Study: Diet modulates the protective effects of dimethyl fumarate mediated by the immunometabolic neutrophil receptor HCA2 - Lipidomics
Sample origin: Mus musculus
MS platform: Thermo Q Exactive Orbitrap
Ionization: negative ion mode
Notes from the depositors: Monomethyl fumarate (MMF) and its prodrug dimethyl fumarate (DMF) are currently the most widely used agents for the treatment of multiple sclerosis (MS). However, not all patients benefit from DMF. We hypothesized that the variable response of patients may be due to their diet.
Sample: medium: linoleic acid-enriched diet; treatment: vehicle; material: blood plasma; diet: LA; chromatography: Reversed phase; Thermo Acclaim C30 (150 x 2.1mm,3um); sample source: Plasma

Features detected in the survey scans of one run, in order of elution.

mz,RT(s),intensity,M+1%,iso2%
1393.870,1237,1.0e5,83,31
1461.859,1237,7.1e4,86,39
1529.844,1237,6.6e4,73,43
922.846,1237,4.5e4,58,-
990.853,1237,4.5e4,-,-
1435.842,1237,4.2e4,70,-
999.881,1237,3.9e4,53,-
1163.894,1240,1.5e5,70,27
1231.880,1240,8.3e4,80,33
1033.845,1240,7.7e4,61,-
1299.867,1240,6.9e4,71,29
1124.932,1240,6.9e4,-,-
948.863,1240,6.5e4,64,-
1367.853,1240,5.1e4,89,-
1095.906,1242,5.2e5,70,28
966.851,1242,2.0e5,64,-
1069.889,1242,7.4e4,71,33
890.819,1242,5.2e4,-,-
974.875,1242,4.7e4,-,-
361.163,1245,8.6e5,20,3
293.176,1245,2.1e5,20,-
916.834,1245,5.5e4,57,-
1053.886,1248,2.4e5,78,-
1004.866,1248,8.5e4,80,-
943.855,1248,7.6e4,-,-
1403.994,1248,5.0e4,85,40
956.866,1250,4.0e5,63,-
930.851,1250,4.0e5,61,-
429.151,1250,9.2e4,25,-
1430.009,1250,8.0e4,77,-
1456.024,1250,6.4e4,92,-
946.837,1250,6.0e4,89,-
405.190,1250,4.1e4,-,-
519.149,1250,4.0e4,-,-
980.867,1253,6.3e5,73,29
656.886,1253,5.7e5,12,-
904.835,1253,2.3e5,61,27
378.153,1253,1.6e5,34,8
339.200,1253,1.2e5,-,-
565.126,1253,1.1e5,-,-
970.836,1253,8.6e4,66,-
459.328,1253,7.0e4,-,-
920.821,1253,4.9e4,78,-
409.311,1253,4.9e4,31,-
351.134,1253,4.2e4,-,-
670.902,1256,2.7e5,-,-
646.857,1256,1.8e5,7,31
564.937,1256,9.1e4,-,-
537.901,1256,8.8e4,-,-
605.889,1256,8.6e4,-,-
632.925,1256,7.7e4,-,-
580.866,1256,7.4e4,-,-
968.864,1256,6.1e4,63,-
769.089,1256,5.7e4,-,-
752.904,1256,5.1e4,-,-
1177.909,1256,4.9e4,82,24
894.800,1256,4.8e4,81,-
590.903,1256,4.4e4,-,-
700.912,1256,4.4e4,-,-
837.077,1256,4.1e4,-,-
325.185,1259,2.0e5,-,-
1006.879,1259,7.0e4,61,-
621.620,1259,4.7e4,47,-
950.878,1259,4.3e4,58,32
1109.921,1261,1.8e5,70,-
944.865,1261,1.5e5,71,-
1083.905,1261,6.0e4,66,22
994.880,1261,5.0e4,55,26
976.891,1261,4.4e4,56,-
785.739,1261,4.4e4,-,-
297.153,1261,4.3e4,-,-
635.635,1261,4.2e4,-,-
903.766,1264,2.1e5,59,-
918.850,1264,1.4e5,69,-
929.782,1264,1.1e5,68,-
759.723,1264,7.0e4,55,-
1149.951,1264,5.7e4,67,-
589.592,1267,1.1e5,-,-
983.883,1267,7.4e4,62,-
1123.935,1269,7.3e5,73,29
1418.100,1269,1.5e5,103,50
1191.923,1269,1.3e5,67,34
1458.037,1269,4.2e4,87,-
958.880,1272,4.4e5,71,-
932.865,1272,3.8e5,63,23
1097.919,1272,1.7e5,72,25
1303.113,1275,4.4e4,-,-
717.583,1277,7.0e4,-,-
946.880,1280,9.3e4,64,29
649.651,1280,5.2e4,-,-
972.897,1280,3.9e4,62,-
931.798,1283,6.0e4,49,-
1111.936,1283,5.3e4,71,19
787.755,1283,5.3e4,58,-
326.188,1283,4.0e4,-,-
1486.163,1286,3.0e5,109,59
960.893,1286,1.3e5,69,25
656.885,1286,1.1e5,-,-
724.873,1286,7.3e4,-,-
378.153,1286,7.2e4,-,-
429.150,1286,6.1e4,-,-
497.138,1286,6.1e4,-,-
670.901,1286,5.6e4,-,-
578.869,1286,5.5e4,-,-
1554.150,1286,5.4e4,108,-
510.881,1286,5.4e4,-,-
792.860,1286,5.0e4,-,-
738.889,1286,4.7e4,-,-
565.125,1286,4.7e4,-,-
677.682,1302,4.7e4,49,-
534.927,1305,2.8e5,-,-
1554.228,1305,2.4e5,102,66
311.169,1305,1.3e5,-,-
378.154,1305,1.0e5,39,-
565.127,1305,9.1e4,18,-
497.139,1305,8.6e4,22,-
315.042,1305,8.6e4,-,-
633.114,1305,7.6e4,-,-
429.151,1305,7.3e4,23,-
524.898,1305,5.8e4,-,-
512.879,1305,5.0e4,-,-
1622.214,1305,4.7e4,109,62
496.950,1305,4.7e4,-,-
353.200,1305,4.0e4,-,-
588.899,1307,9.9e5,10,4
520.911,1307,7.6e5,9,4
656.887,1307,6.0e5,11,-
724.874,1307,4.2e5,12,-
602.915,1307,4.2e5,12,4
670.902,1307,3.0e5,-,-
792.862,1307,2.6e5,-,-
578.870,1307,2.6e5,-,-
646.858,1307,2.1e5,-,-
738.890,1307,2.1e5,-,-
510.882,1307,1.8e5,-,-
714.845,1307,1.6e5,-,-
860.850,1307,1.5e5,-,-
806.878,1307,1.5e5,-,-
782.833,1307,1.2e5,-,-
928.837,1307,1.1e5,-,-
384.936,1307,1.0e5,-,-
316.948,1307,9.9e4,-,-
592.886,1307,9.8e4,-,-
874.866,1307,9.0e4,-,-
660.874,1307,8.0e4,-,-
616.930,1307,7.7e4,-,-
632.925,1307,7.6e4,-,-
564.938,1307,7.3e4,-,-
580.867,1307,7.2e4,16,-
728.861,1307,7.1e4,-,-
850.821,1307,7.1e4,-,-
942.853,1307,6.8e4,-,-
918.808,1307,6.5e4,-,-
701.102,1307,6.5e4,-,-
648.855,1307,6.3e4,-,-
684.918,1307,5.7e4,-,-
548.942,1307,5.7e4,-,-
996.825,1307,5.4e4,-,-
700.913,1307,5.1e4,-,-
1010.841,1307,5.1e4,-,-
796.849,1307,5.1e4,-,-
752.905,1307,4.8e4,-,-
698.874,1307,4.6e4,-,-
864.836,1307,4.5e4,-,-
442.895,1307,4.4e4,-,-
932.825,1307,3.9e4,-,-
429.152,1324,6.4e4,25,-
821.501,1324,4.6e4,42,-
578.871,1327,3.2e5,10,33
510.883,1327,2.1e5,12,37
605.890,1327,1.6e5,14,-
660.875,1327,1.4e5,10,26
592.887,1327,1.3e5,-,-
632.927,1327,1.3e5,10,-
648.856,1327,1.2e5,-,-
564.938,1327,9.7e4,-,-
565.127,1327,9.5e4,29,-
698.875,1327,9.4e4,-,-
630.888,1327,9.2e4,-,-
769.091,1327,8.8e4,35,-
497.140,1327,8.0e4,32,-
633.115,1327,7.9e4,27,-
496.950,1327,7.7e4,-,-
378.154,1327,6.8e4,-,-
714.930,1327,6.6e4,-,-
524.899,1327,6.5e4,-,-
671.907,1327,6.5e4,-,-
442.895,1327,6.1e4,-,-
730.860,1327,5.8e4,-,-
636.830,1327,5.7e4,-,-
658.893,1327,5.4e4,-,-
798.848,1327,5.2e4,-,-
568.842,1327,5.1e4,-,-
551.918,1327,4.6e4,-,-
647.861,1327,4.4e4,-,-
469.914,1327,4.2e4,-,-
594.884,1327,4.0e4,-,-
714.847,1330,3.3e5,-,-
728.862,1330,1.5e5,-,-
673.878,1330,1.4e5,21,-
716.844,1330,1.1e5,-,-
834.850,1330,8.4e4,36,-
766.862,1330,8.0e4,-,-
848.867,1330,5.4e4,-,-
595.862,1330,4.6e4,-,-
663.850,1330,4.6e4,-,-
908.782,1330,4.3e4,-,-
986.797,1333,1.5e5,20,-
864.838,1333,1.4e5,15,-
877.841,1333,7.6e4,64,-
836.890,1333,7.3e4,-,-
945.828,1333,6.6e4,67,-
920.807,1333,6.5e4,-,-
934.825,1333,4.5e4,-,-
796.850,1336,1.3e5,17,-
861.856,1336,8.3e4,50,-
1122.769,1336,5.9e4,-,-
904.879,1336,5.9e4,-,-
646.859,1339,3.3e5,-,-
782.834,1339,2.6e5,18,35
850.822,1339,1.9e5,15,41
316.948,1339,1.5e5,-,-
537.902,1339,1.2e5,-,-
725.880,1339,1.1e5,44,-
888.883,1339,1.1e5,-,-
793.867,1339,1.1e5,37,-
741.866,1339,1.1e5,33,-
820.895,1339,1.1e5,-,-
1054.784,1339,1.0e5,26,40
1000.813,1339,1.0e5,27,38
700.914,1339,9.3e4,22,-
837.079,1339,9.2e4,26,-
809.854,1339,9.1e4,50,-
902.839,1339,8.2e4,-,-
905.067,1339,7.9e4,33,-
768.902,1339,7.7e4,-,-
701.103,1339,7.7e4,26,-
758.871,1339,7.2e4,-,-
850.905,1339,6.8e4,-,-
782.916,1339,6.7e4,-,-
826.859,1339,6.5e4,-,-
739.896,1339,6.2e4,-,-
918.892,1339,6.1e4,-,-
973.055,1339,5.9e4,-,-
687.894,1339,5.9e4,-,-
1041.041,1339,5.8e4,-,-
619.906,1339,5.8e4,-,-
807.884,1339,5.7e4,40,-
891.858,1339,5.6e4,-,-
875.872,1339,5.6e4,34,-
916.855,1339,5.4e4,-,-
970.827,1339,5.1e4,-,-
894.848,1339,5.0e4,-,-
712.892,1339,5.0e4,-,-
646.942,1339,4.9e4,-,-
943.859,1339,4.8e4,41,-
1011.848,1339,4.8e4,-,-
840.875,1339,4.7e4,-,-
731.885,1339,4.4e4,-,-
772.886,1339,4.3e4,-,-
731.837,1339,4.2e4,-,-
1052.831,1339,4.2e4,-,-
760.865,1339,4.1e4,-,-
919.083,1339,4.0e4,-,-
1054.871,1339,3.9e4,-,-
918.810,1342,1.9e5,17,-
932.826,1342,1.2e5,20,-
1068.799,1342,7.8e4,-,-
929.843,1342,7.2e4,46,-
704.819,1342,6.1e4,-,-
755.882,1342,5.8e4,-,-
772.807,1342,5.6e4,-,-
866.837,1342,5.5e4,-,-
823.870,1342,5.5e4,-,-
972.867,1342,5.4e4,-,-
1013.816,1342,5.3e4,76,-
690.884,1342,5.3e4,-,-
986.879,1342,5.3e4,-,-
780.879,1342,5.2e4,-,-
1136.787,1342,5.1e4,-,-
833.864,1342,4.8e4,-,-
997.832,1342,4.7e4,-,-
840.795,1342,4.7e4,-,-
988.793,1342,4.7e4,-,-
1081.803,1342,4.5e4,-,-
959.848,1342,4.4e4,-,-
1204.775,1342,4.3e4,-,-
984.843,1342,4.2e4,-,-
676.399,1391,2.4e5,42,32
686.428,1391,2.1e5,45,-
704.430,1391,1.7e5,36,34
714.459,1391,1.4e5,44,-
648.367,1391,1.4e5,-,-
658.396,1391,1.3e5,-,-
732.462,1391,1.1e5,-,-
742.491,1391,1.1e5,-,-
760.493,1391,8.3e4,61,-
770.522,1391,7.6e4,-,-
666.370,1391,7.2e4,-,-
668.367,1391,5.1e4,-,-
694.402,1391,5.0e4,-,-
900.651,1391,4.6e4,-,-
765.877,1410,5.3e4,-,-
571.851,1428,6.9e4,-,-
352.854,1428,6.1e4,-,-
420.842,1428,3.9e4,-,-
715.461,1444,5.6e4,-,-
1221.019,1444,4.9e4,-,-
1192.989,1446,4.8e4,-,-
1249.050,1446,4.5e4,-,-
799.872,1451,4.5e4,-,-
1065.816,1474,4.1e4,-,-
1277.082,1482,4.3e4,-,-
1126.897,1482,4.0e4,-,-
1136.925,1503,5.9e4,-,-
1164.958,1503,5.8e4,-,-
1154.930,1506,3.9e4,88,-
1193.992,1509,4.8e4,-,-
1165.958,1509,4.2e4,65,-
1137.929,1509,4.0e4,-,-
722.432,1537,4.4e4,42,-
702.877,1566,4.8e4,-,-
634.889,1594,4.3e4,-,-
659.398,1630,6.4e4,-,-
908.861,1781,4.0e4,-,-
997.829,1794,4.1e4,-,-
488.829,1841,4.6e4,-,-
725.852,1843,6.3e4,-,-
670.732,1901,6.9e4,-,-
656.716,1901,5.2e4,-,-
793.841,1908,5.5e4,-,-
715.461,1911,1.4e5,28,-
761.494,1911,6.6e4,-,-
762.490,1911,6.1e4,-,-
662.418,1911,4.9e4,-,-
673.450,1911,4.3e4,-,-
701.445,1911,4.0e4,-,-
756.541,1929,5.3e4,-,-
816.554,1932,7.2e4,48,-
832.608,1935,6.6e4,-,-
830.596,1935,6.6e4,-,-
1065.812,1954,3.8e4,88,-
670.732,1971,6.2e4,-,-
929.843,1973,4.1e4,-,-
997.829,1976,4.6e4,-,-
826.857,1976,4.0e4,-,-
997.813,1992,4.1e4,-,-
521.892,1993,3.8e4,-,-
760.491,1994,1.1e5,-,-
711.840,1994,7.2e4,-,-
575.864,1994,5.2e4,-,-
670.732,1994,5.0e4,-,-
706.809,2009,3.9e4,-,-
910.772,2013,3.8e4,-,-
507.876,2027,3.9e4,-,-
997.828,2038,4.0e4,-,-
676.397,2062,4.0e5,46,-
704.429,2062,2.9e5,50,42
732.460,2062,2.0e5,-,-
438.099,2062,1.9e5,24,-
428.070,2062,1.2e5,-,-
666.368,2062,1.2e5,-,-
650.363,2062,9.8e4,39,-
734.458,2062,8.9e4,-,-
690.449,2062,8.6e4,-,-
700.442,2062,8.4e4,-,-
638.337,2062,7.8e4,39,65
668.366,2062,7.5e4,-,-
694.400,2062,7.4e4,-,-
679.398,2062,6.6e4,-,-
696.397,2062,5.8e4,39,-
799.555,2062,5.5e4,-,-
690.414,2062,5.5e4,-,-
844.585,2062,5.4e4,-,-
789.526,2062,5.4e4,63,-
746.512,2062,5.0e4,-,-
729.513,2062,4.6e4,-,-
688.431,2062,4.5e4,-,-
430.067,2062,4.2e4,-,-
784.573,2062,4.1e4,-,-
1365.977,2062,4.0e4,-,-
553.840,2084,7.8e4,-,-
1136.925,2105,4.3e4,-,-
1133.795,2122,4.3e4,-,-
686.426,2130,4.1e5,-,-
648.366,2130,2.6e5,40,-
658.395,2130,2.5e5,39,10
571.851,2130,2.0e5,-,-
742.489,2130,1.9e5,50,17
352.854,2130,1.9e5,-,-
366.869,2130,1.6e5,-,-
557.835,2130,1.6e5,21,-
678.395,2130,1.5e5,-,-
705.432,2130,1.4e5,-,-
585.866,2130,1.3e5,-,-
420.842,2130,1.1e5,-,-
567.856,2130,1.0e5,-,-
670.732,2130,1.0e5,29,-
500.785,2130,9.9e4,-,-
788.523,2130,9.6e4,-,-
